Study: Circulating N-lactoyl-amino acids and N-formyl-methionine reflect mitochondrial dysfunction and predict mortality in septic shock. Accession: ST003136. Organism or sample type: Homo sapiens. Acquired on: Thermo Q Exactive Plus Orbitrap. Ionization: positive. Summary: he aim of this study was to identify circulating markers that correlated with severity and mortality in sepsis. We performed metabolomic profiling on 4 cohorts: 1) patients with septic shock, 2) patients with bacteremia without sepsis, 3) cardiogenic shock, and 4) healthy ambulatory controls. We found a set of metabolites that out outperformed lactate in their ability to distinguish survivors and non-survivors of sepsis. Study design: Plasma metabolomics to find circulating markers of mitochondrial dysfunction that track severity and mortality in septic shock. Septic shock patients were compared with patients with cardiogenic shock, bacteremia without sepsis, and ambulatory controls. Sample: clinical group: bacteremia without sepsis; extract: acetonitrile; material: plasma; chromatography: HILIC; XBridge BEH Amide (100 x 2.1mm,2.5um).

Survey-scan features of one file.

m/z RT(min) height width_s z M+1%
237.087 3.92 4.0e4 6 - -
347.961 3.92 3.9e4 6 - -
152.071 3.94 3.0e5 6 - -
448.197 3.94 1.4e5 6 - -
282.181 3.94 5.6e4 10 - -
313.100 3.94 4.8e4 6 - -
223.108 3.94 4.4e4 5 - -
194.054 3.94 3.9e4 5 - -
162.113 3.96 4.1e5 8 1 8
100.076 3.96 2.9e5 6 - -
174.113 3.96 2.0e5 6 - -
180.066 3.96 6.1e4 6 - -
99.092 3.96 5.0e4 9 - -
196.096 3.96 3.5e4 11 - -
227.053 3.98 6.6e4 5 - -
275.106 3.98 5.2e4 17 - -
158.027 3.98 4.8e4 5 - -
164.071 3.98 3.5e4 5 - -
80.050 4.00 3.6e5 39 - -
104.992 4.00 2.6e5 13 - -
251.128 4.00 7.3e4 6 - -
160.133 4.00 6.3e4 6 - -
325.176 4.00 5.2e4 6 - -
107.967 4.00 5.0e4 6 - -
136.048 4.00 4.9e4 8 - -
195.088 4.00 4.7e4 8 - -
200.004 4.00 4.1e4 13 - -
244.154 4.02 9.2e5 6 - -
522.154 4.02 5.4e5 6 1 23
119.126 4.02 3.2e5 6 - -
73.076 4.02 1.6e5 7 - -
157.975 4.02 1.3e5 13 - -
176.038 4.02 1.3e5 8 - -
554.144 4.02 1.1e5 4 - -
533.091 4.02 8.8e4 5 - -
428.300 4.02 5.4e4 5 - -
195.121 4.02 3.4e4 26 - -
86.096 4.04 4.5e5 4 - -
265.035 4.04 2.8e5 7 - -
117.057 4.04 1.9e5 6 - -
158.084 4.04 1.3e5 5 - -
395.195 4.04 8.8e4 4 - -
135.081 4.04 8.4e4 20 - -
525.330 4.04 8.3e4 5 - -
355.004 4.04 8.1e4 11 - -
491.107 4.04 7.7e4 5 - -
139.988 4.04 6.2e4 11 - -
115.095 4.04 4.4e4 21 - -
431.169 4.06 8.8e5 6 1 21
130.065 4.06 7.3e5 6 1 15
170.060 4.06 5.3e5 6 - -
475.132 4.06 5.3e5 7 1 29
271.075 4.06 4.4e5 6 - -
157.076 4.06 4.4e5 6 1 18
701.203 4.06 3.4e5 8 - -
679.222 4.06 3.0e5 5 - -
338.150 4.06 2.4e5 7 - -
189.068 4.06 2.3e5 5 - -
115.054 4.06 2.2e5 7 - -
305.186 4.06 2.0e5 15 - -
180.102 4.06 2.0e5 9 - -
380.256 4.06 2.0e5 17 - -
219.076 4.06 1.6e5 8 - -
351.105 4.06 1.5e5 5 - -
462.197 4.06 1.4e5 10 - -
221.092 4.06 1.3e5 5 - -
263.150 4.06 1.2e5 7 - -
467.152 4.06 1.1e5 7 - -
487.088 4.06 6.4e4 5 - -
427.160 4.06 5.1e4 6 - -
206.095 4.08 7.2e5 6 - -
117.057 4.08 4.0e5 5 - -
126.012 4.08 3.6e5 5 - -
293.056 4.08 3.4e5 5 - -
394.995 4.08 3.0e5 5 - -
143.073 4.08 2.9e5 6 - -
176.128 4.08 2.8e5 8 - -
453.151 4.08 2.7e5 7 1 37
351.031 4.08 2.5e5 5 - -
260.047 4.08 2.3e5 5 - -
337.142 4.08 2.3e5 19 - -
758.568 4.08 1.9e5 15 1 58
333.078 4.08 1.9e5 9 - -
142.065 4.08 1.8e5 6 - -
228.076 4.08 1.5e5 8 - -
99.067 4.08 1.5e5 18 - -
160.076 4.08 1.5e5 6 - -
375.085 4.08 1.4e5 7 - -
463.085 4.08 1.2e5 8 - -
314.147 4.08 1.1e5 16 - -
206.118 4.08 1.0e5 5 - -
625.322 4.08 8.8e4 11 - -
92.037 4.08 8.7e4 28 - -
128.933 4.08 8.5e4 28 - -
290.035 4.08 7.5e4 10 - -
116.082 4.08 7.2e4 24 - -
281.031 4.10 9.6e5 5 - -
93.070 4.10 3.4e5 5 - -
119.073 4.10 2.8e5 7 - -
74.024 4.10 2.7e5 6 - -
